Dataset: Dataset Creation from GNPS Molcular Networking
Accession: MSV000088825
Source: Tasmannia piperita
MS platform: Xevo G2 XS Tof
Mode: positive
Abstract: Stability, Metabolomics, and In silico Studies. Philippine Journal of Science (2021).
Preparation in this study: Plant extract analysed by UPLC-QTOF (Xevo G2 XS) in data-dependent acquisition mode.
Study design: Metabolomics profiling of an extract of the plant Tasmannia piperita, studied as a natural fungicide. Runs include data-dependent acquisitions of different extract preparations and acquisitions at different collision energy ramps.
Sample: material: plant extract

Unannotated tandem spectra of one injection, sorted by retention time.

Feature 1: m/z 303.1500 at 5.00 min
major (20-100%): 65.0362; 77.0302; 81.0294; 84.9544; 91.0490; 105.0343; 109.0153; 110.9701; 119.0876; 123.0450; 128.0606; 128.8699; 131.0788; 133.9118; 137.0264; 139.0504; 143.0424; 147.0438; 151.0426; 153.0153; 154.8989; 155.0440; 172.8644; 173.0689; 183.0961; 209.8687; 216.0819; 241.8982.

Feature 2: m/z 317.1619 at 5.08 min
major (20-100%): 77.0302; 79.0508; 84.9563; 91.0510; 95.0871; 105.0720; 119.0832; 124.9930; 131.9727; 133.0584; 142.9568; 143.0791; 144.0793; 156.8914; 165.0097; 173.0178; 182.9134; 187.9532; 230.0631; 245.7830; 260.0820; 272.0755; 273.0719; 274.0770; 301.0654. moderate (5-20%): 81.0718; 157.0990; 169.0765.

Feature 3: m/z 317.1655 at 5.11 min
major (20-100%): 65.0345; 84.9563; 95.0352; 100.9216; 105.0657; 124.9953; 133.0655; 139.0214; 152.0778; 181.1027; 187.9616; 200.9233; 258.0503; 272.0687; 273.0685; 277.7643; 303.0103. moderate (5-20%): 77.0392; 146.9223; 147.1307; 150.9068; 167.0369; 168.0909; 187.0399; 201.0538; 259.0898; 274.0736; 301.0724.

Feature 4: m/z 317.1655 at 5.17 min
major (20-100%): 56.9585; 77.0284; 79.0526; 84.9600; 87.0127; 91.0529; 110.9679; 124.9930; 133.0632; 133.9781; 134.9484; 135.0696; 144.9278; 146.0210; 150.9697; 153.0127; 156.8888; 161.0573; 162.8773; 163.0419; 187.9560; 188.9643; 233.0206; 272.0620; 273.0821; 274.0702; 301.0654. moderate (5-20%): 184.8638.

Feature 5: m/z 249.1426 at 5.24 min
major (20-100%): 65.0345; 77.0338; 79.0508; 91.0529; 105.0678; 132.9027; 149.9057. moderate (5-20%): 67.0496; 81.0681; 82.0399; 92.0533; 93.0689; 95.0811; 97.0663; 103.0518; 106.0747; 107.0843; 115.0523; 117.0668; 119.0832; 121.0987; 122.9474; 128.0606; 129.0674; 131.0881; 133.0986; 140.9094; 145.0978.

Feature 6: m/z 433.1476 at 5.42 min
major (20-100%): 78.0445; 131.0764; 161.0651; 163.0314; 171.1204; 201.0451; 255.1400; 256.0755; 271.0539; 272.0586; 283.0677; 284.0634; 313.0642; 343.0839; 405.2087; 406.2019. moderate (5-20%): 91.0490; 105.0699; 133.0584; 189.9725; 252.2431; 257.0390; 257.1472; 285.0711; 295.0642; 297.0814; 314.0822; 339.8288.

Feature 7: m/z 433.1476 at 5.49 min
major (20-100%): 123.0722; 131.0811; 133.0726; 151.0250; 153.0178; 161.0625; 186.9699; 201.0538; 255.1433; 271.0505; 283.0642; 284.0634; 285.0711; 291.7945; 313.0823; 328.9868; 401.2033; 405.1964. moderate (5-20%): 77.0374; 105.0280; 187.1406; 192.9818; 227.1923; 256.1312; 303.2454; 313.8176; 352.0894; 368.1032.

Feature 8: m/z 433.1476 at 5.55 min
major (20-100%): 105.0720; 117.0314; 143.0938; 161.0625; 235.9592; 244.0349; 255.1335; 271.0573; 283.0573; 284.0634; 285.0711; 295.0642; 313.0714; 367.0912; 405.1923. moderate (5-20%): 115.0501; 133.0632; 145.0978; 163.0340; 168.0193; 210.0110; 213.8322; 268.8958; 272.0586; 274.9787; 297.0814; 297.7871; 350.3640.

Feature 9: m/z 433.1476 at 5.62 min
major (20-100%): 105.0678; 153.0127; 162.0871; 255.1368; 256.1443; 271.0640; 272.0620; 283.0470; 284.0703; 285.0780; 313.0750. moderate (5-20%): 79.0526; 116.0573; 127.0094; 145.0978; 161.0599; 163.0393; 183.0767; 200.9784; 226.0650; 238.0854; 274.8328; 283.8013; 295.0607; 297.0708; 314.0750; 323.0835; 405.1923.

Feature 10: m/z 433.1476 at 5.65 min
major (20-100%): 119.0832; 153.0127; 190.8646; 228.8854; 236.8432; 255.1400; 271.0607; 283.0470; 284.0634; 310.8058; 313.0642. moderate (5-20%): 105.0657; 111.0434; 131.8975; 137.0623; 145.1027; 156.8888; 171.8545; 200.9929; 257.0357; 261.8304; 272.0586; 283.1985; 285.0815; 286.0841; 297.0708; 307.9844; 314.0786.

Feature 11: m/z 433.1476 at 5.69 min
major (20-100%): 133.0608; 153.0203; 159.1159; 246.0686; 250.1387; 251.8566; 255.1335; 271.0607; 283.0573; 284.0599; 285.0711; 286.8321; 297.0814; 313.0642. moderate (5-20%): 118.0317; 163.0419; 182.1063; 229.0432; 240.9604; 256.1443; 263.0202; 272.0687; 283.8117; 296.8945; 306.9871; 309.0589; 343.0725; 365.0048.

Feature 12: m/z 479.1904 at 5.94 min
major (20-100%): 145.1003; 201.0509; 301.1825; 302.1846; 447.2141. moderate (5-20%): 91.0549; 105.0657; 117.0690; 119.0787; 123.0064; 123.1199; 131.0811; 146.1100; 157.0913; 159.1133; 161.0599; 173.1308; 176.1454; 177.1543; 187.1462; 204.8779; 218.9999; 237.0069; 257.1538; 299.1620; 355.2173; 366.0453; 453.1917.

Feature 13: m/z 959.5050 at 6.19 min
major (20-100%): 681.3485; 682.3529. moderate (5-20%): 797.5164.

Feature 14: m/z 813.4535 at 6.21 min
major (20-100%): 519.2910; 520.2939; 521.2977; 535.2967. moderate (5-20%): 184.0718; 317.2118; 318.1928; 335.2619; 522.3025; 536.2912; 537.3056. minor (0-5%): 81.0663; 91.0373; 95.0851; 121.1010; 124.9953; 135.1172; 243.0929; 261.2150; 333.2383; 338.2542; 533.2491; 535.5239; 562.0211; 603.7932; 620.4564; 651.4676; 743.4384.

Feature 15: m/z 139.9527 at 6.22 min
major (20-100%): 57.9308; 59.9253; 115.0523. moderate (5-20%): 60.9288; 83.9223; 89.0378; 100.9524; 114.0450; 128.0606. minor (0-5%): 56.9616; 58.9285; 61.9214; 63.0194; 65.0329; 67.9303; 74.0167; 77.0392; 80.9723; 84.9336; 88.0291; 91.0490; 98.9561; 102.0449; 102.9562; 113.0357; 116.0595; 127.0555; 138.0509.

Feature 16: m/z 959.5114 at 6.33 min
major (20-100%): 681.3485; 682.3475. moderate (5-20%): 313.2742; 335.2544; 337.2803; 338.2654; 339.2935; 519.2910; 683.3687; 797.5279. minor (0-5%): 456.1932; 549.6443.

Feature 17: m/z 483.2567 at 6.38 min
major (20-100%): 187.0371. moderate (5-20%): 67.0496; 77.0356; 79.0508; 81.0663; 93.0670; 95.0811; 97.0260; 107.0843; 109.0987; 119.0876; 124.9907; 126.9448; 128.9605; 158.0132; 169.1616; 169.9528; 177.0018; 188.0401; 200.9581; 201.2540; 203.0197; 216.9971; 238.1390; 283.1090; 297.9142; 333.1524; 364.2157.

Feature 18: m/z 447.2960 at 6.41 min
major (20-100%): 137.0600; 151.0753; 167.0713. moderate (5-20%): 69.0665; 81.0663; 83.0828; 93.0670; 95.0831; 139.0721; 149.0577; 161.0599; 165.0544; 168.0750; 175.0772; 189.0909; 191.0682; 205.0829. minor (0-5%): 91.0529; 97.0986; 109.1008; 147.0810; 152.0778; 159.0823; 177.0889; 193.0842; 203.1071; 207.1007; 219.1028.

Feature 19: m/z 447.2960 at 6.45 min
major (20-100%): 137.0600; 151.0753; 167.0713. moderate (5-20%): 69.0665; 81.0663; 83.0828; 91.0490; 93.0670; 95.0831; 97.0986; 109.1008; 139.0769; 147.0810; 149.0602; 152.0778; 161.0547; 165.0570; 168.0724; 175.0772; 179.0683; 189.0909; 191.0710; 203.1042; 205.0829; 207.1037. minor (0-5%): 123.0813; 193.0842; 219.1028.

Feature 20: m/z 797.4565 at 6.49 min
major (20-100%): 519.2957. moderate (5-20%): 520.2986. minor (0-5%): 335.2581.

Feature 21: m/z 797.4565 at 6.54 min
major (20-100%): 519.2957; 520.2986. moderate (5-20%): 521.3071. minor (0-5%): 335.2581.

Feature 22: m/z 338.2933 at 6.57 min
major (20-100%): 55.0494; 57.0651; 67.0513; 69.0665; 71.0822; 77.0356; 79.0508; 81.0681; 83.0810; 85.0921; 91.0529; 93.0689; 95.0831; 97.0986; 100.0725; 107.0843; 109.0987; 121.0987; 124.1185; 136.1179; 149.1402; 153.0279; 267.0838. moderate (5-20%): 84.0760; 114.0909; 122.1027; 200.7870; 218.8304.

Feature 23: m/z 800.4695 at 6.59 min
major (20-100%): 519.2864; 520.2892; 521.3071; 522.3119. moderate (5-20%): 184.0718; 187.1098; 243.0865; 337.2690; 523.3083; 798.5162. minor (0-5%): 81.0663; 85.0261; 95.0831; 97.0260; 107.0843; 109.1008; 121.0965; 127.0393; 157.0733; 161.1248; 185.0446; 262.2609; 263.2359; 280.2556; 317.1754; 335.2581; 575.4728; 622.5833.

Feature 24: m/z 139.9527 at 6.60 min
major (20-100%): 57.9308; 59.9269; 115.0545. moderate (5-20%): 61.9246; 67.9286; 89.0339; 98.9602; 128.0537. minor (0-5%): 51.0169; 56.9601; 58.9317; 63.0210; 68.9288; 75.0198; 77.0392; 78.0463; 80.9723; 83.9260; 84.9317; 87.0204; 100.9606; 102.0469; 113.0313; 127.0486.

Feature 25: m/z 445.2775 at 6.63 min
major (20-100%): 81.0663; 95.0831; 137.0600; 151.0753; 167.0713. moderate (5-20%): 67.0513; 69.0665; 79.0526; 91.0529; 93.0670; 109.1008; 123.1153; 139.0745; 149.0577; 152.0778; 161.0573; 165.0544; 168.0724; 175.0772; 189.0909; 203.1071. minor (0-5%): 77.0356; 119.0832; 147.0786; 191.0682; 193.0870; 205.0859; 207.1007.

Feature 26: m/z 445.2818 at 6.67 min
major (20-100%): 81.0663; 95.0831; 137.0600; 151.0753; 167.0686. moderate (5-20%): 67.0513; 69.0665; 77.0374; 79.0526; 83.0828; 91.0529; 93.0670; 109.1008; 123.1131; 135.0791; 139.0721; 147.0786; 149.0577; 152.0803; 161.0599; 165.0938; 168.0724; 175.0772; 189.0909; 193.0870; 203.1071; 205.0888; 207.1037.

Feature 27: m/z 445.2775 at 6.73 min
major (20-100%): 81.0681; 95.0831; 137.0576; 151.0728; 167.0713. moderate (5-20%): 67.0496; 69.0682; 77.0356; 79.0508; 83.0810; 91.0529; 93.0670; 105.0678; 107.0843; 109.0987; 119.0854; 123.1153; 139.0745; 149.0577; 161.0625; 165.0938; 168.0750; 175.0772; 189.0909; 191.0653; 203.1100; 205.0829; 207.1037.

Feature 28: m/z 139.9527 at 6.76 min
major (20-100%): 57.9308; 59.9269. moderate (5-20%): 58.9348; 60.9256; 61.9230; 62.9658; 83.9279; 89.0378; 98.9581; 100.9565; 115.0567; 128.0560. minor (0-5%): 56.9616; 65.0312; 67.9320; 68.9985; 77.0392; 78.0463; 80.9723; 86.0099; 87.0204; 91.0490; 103.0559; 113.0400; 116.0551; 126.0474.

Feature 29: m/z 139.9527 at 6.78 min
major (20-100%): 57.9292; 59.9253; 86.0118; 89.0359; 115.0523. moderate (5-20%): 60.9272; 74.0149; 80.9705; 83.9260; 87.0184; 90.0406; 91.0510; 98.9541; 100.9565; 102.0469; 113.0204; 116.0551; 128.0606. minor (0-5%): 58.9301; 61.9230; 63.0194; 67.9320; 75.0234; 77.0356; 92.0238; 93.0670; 127.0532; 138.0461.

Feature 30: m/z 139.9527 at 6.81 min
major (20-100%): 57.9308; 59.9269; 115.0545. moderate (5-20%): 62.0116; 63.0161; 65.0362; 77.0374; 86.0061; 89.0359; 116.0573; 128.0629. minor (0-5%): 56.9601; 58.9333; 60.9288; 67.9303; 74.0114; 75.0198; 83.9260; 84.9355; 87.0242; 90.0445; 91.0549; 98.9602; 100.9524; 102.0490; 113.0378; 126.0451; 127.0555.

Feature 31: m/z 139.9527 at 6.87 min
major (20-100%): 57.9308; 59.9253; 89.0397; 115.0523. moderate (5-20%): 60.9288; 62.0116; 63.0177; 65.0312; 77.0356; 86.0137; 87.0204; 91.0490; 97.9958; 98.9581; 100.9586; 102.0449; 114.0450; 116.0551; 126.0451; 127.0509; 128.0606; 137.0456; 138.0437. minor (0-5%): 74.0167; 75.0234; 83.9298; 92.0533; 113.0378.

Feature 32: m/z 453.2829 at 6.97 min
major (20-100%): 187.0371. moderate (5-20%): 106.0642; 188.0401. minor (0-5%): 123.0404; 154.8963.

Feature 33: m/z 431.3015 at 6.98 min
major (20-100%): 137.0600; 151.0753; 165.0912; 167.0713. moderate (5-20%): 71.0822; 81.0663; 91.0529; 93.0670; 95.0831; 109.0645; 119.0832; 121.0627; 123.0790; 135.0791; 139.0721; 147.0810; 149.0577; 152.0753; 161.0599; 164.0859; 166.0942; 168.0750; 175.0772; 177.0916; 189.0880; 193.0870; 203.1071; 207.1037.

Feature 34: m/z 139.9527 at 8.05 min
major (20-100%): 57.9324; 59.9269; 115.0567. moderate (5-20%): 61.9214; 83.9279; 89.0339; 98.9602; 112.0395; 128.0606. minor (0-5%): 60.9256; 65.0411; 68.9424; 76.0262; 77.0374; 85.0072; 87.0223; 91.0549; 93.0295; 100.9524; 116.0640; 127.0555.

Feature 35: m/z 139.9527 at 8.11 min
major (20-100%): 57.9308; 59.9253; 115.0501. moderate (5-20%): 61.0055; 62.0116; 65.0345; 80.9705; 83.9241; 89.0397; 91.0529; 98.9622; 100.9504; 113.0378; 116.0573. minor (0-5%): 51.9313; 58.0601; 67.0496; 67.9354; 75.0198; 76.0297; 77.0356; 79.0508; 86.0118; 87.0223; 111.0175; 114.0472; 128.0629; 137.0336.

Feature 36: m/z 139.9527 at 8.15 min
major (20-100%): 57.9292; 59.9237; 98.9561; 115.0567. moderate (5-20%): 60.9272; 61.9246; 63.0177; 74.0132; 76.0226; 80.9668; 83.9204; 84.9317; 89.0339; 91.0529; 100.9565; 111.0175; 113.0161; 114.0472; 116.0529; 128.0629. minor (0-5%): 58.9301; 67.9286; 68.9407; 77.0320; 78.0427; 88.0195; 129.0628; 137.0408.

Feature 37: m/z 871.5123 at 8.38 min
major (20-100%): 533.2538; 592.2709; 593.2771; 594.2792. moderate (5-20%): 534.2606. minor (0-5%): 595.2821.

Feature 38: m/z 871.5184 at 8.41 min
major (20-100%): 533.2538; 592.2709; 593.2771; 594.2792. moderate (5-20%): 534.2606. minor (0-5%): 595.2821.

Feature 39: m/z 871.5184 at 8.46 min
major (20-100%): 533.2538; 592.2709; 593.2771; 594.2792. moderate (5-20%): 534.2559. minor (0-5%): 595.2821.

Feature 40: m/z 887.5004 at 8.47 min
major (20-100%): 547.2343; 548.2398; 591.2606; 592.2609; 607.2519; 608.2606; 609.2702; 610.2756. moderate (5-20%): 531.2336; 532.2432; 549.2462; 559.2357. minor (0-5%): 515.2382; 550.2584; 560.2328; 579.2680; 580.2631; 593.2571; 606.2440; 611.2767; 858.5509; 869.5503.

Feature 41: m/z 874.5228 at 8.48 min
major (20-100%): 534.2606; 535.2636; 593.2721; 594.2792; 595.2821. moderate (5-20%): 533.2538; 592.2709; 596.2858. minor (0-5%): 536.2581; 872.5695.

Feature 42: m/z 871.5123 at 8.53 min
major (20-100%): 533.2538; 592.2709; 593.2771; 594.2792. moderate (5-20%): 534.2559. minor (0-5%): 595.2821.

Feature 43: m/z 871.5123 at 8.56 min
major (20-100%): 533.2538; 592.2709; 593.2771; 594.2792. moderate (5-20%): 534.2559. minor (0-5%): 595.2821.

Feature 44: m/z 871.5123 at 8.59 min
major (20-100%): 533.2538; 592.2709; 593.2771; 594.2792. moderate (5-20%): 534.2559. minor (0-5%): 595.2821.

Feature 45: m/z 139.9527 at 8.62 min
major (20-100%): 57.9308; 59.9269; 60.9800. moderate (5-20%): 61.9262; 67.9303; 80.9705; 82.0640; 83.9260; 87.0184; 98.9602; 115.0479. minor (0-5%): 58.9301; 65.0378; 68.9390; 74.0132; 82.9449; 84.9299; 86.0118; 89.0339; 94.9893; 98.0120; 100.9524; 116.0529; 127.0509; 128.0629; 138.0461.

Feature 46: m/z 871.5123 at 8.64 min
major (20-100%): 533.2538; 592.2709; 593.2771; 594.2792. moderate (5-20%): 534.2559. minor (0-5%): 595.2821.

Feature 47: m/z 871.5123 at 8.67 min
major (20-100%): 533.2538; 592.2659; 593.2771; 594.2792. moderate (5-20%): 534.2559. minor (0-5%): 595.2821.

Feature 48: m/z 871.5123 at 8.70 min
major (20-100%): 533.2538; 592.2659; 593.2771; 594.2792. moderate (5-20%): 534.2559. minor (0-5%): 595.2821.

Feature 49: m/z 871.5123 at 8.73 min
major (20-100%): 533.2538; 592.2659; 593.2771; 594.2792. moderate (5-20%): 534.2559. minor (0-5%): 595.2821.

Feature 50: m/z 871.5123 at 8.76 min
major (20-100%): 533.2538; 592.2659; 593.2771; 594.2792. moderate (5-20%): 534.2606. minor (0-5%): 595.2821.

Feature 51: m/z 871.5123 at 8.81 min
major (20-100%): 533.2538; 592.2659; 593.2771; 594.2792. moderate (5-20%): 534.2559. minor (0-5%): 595.2821.
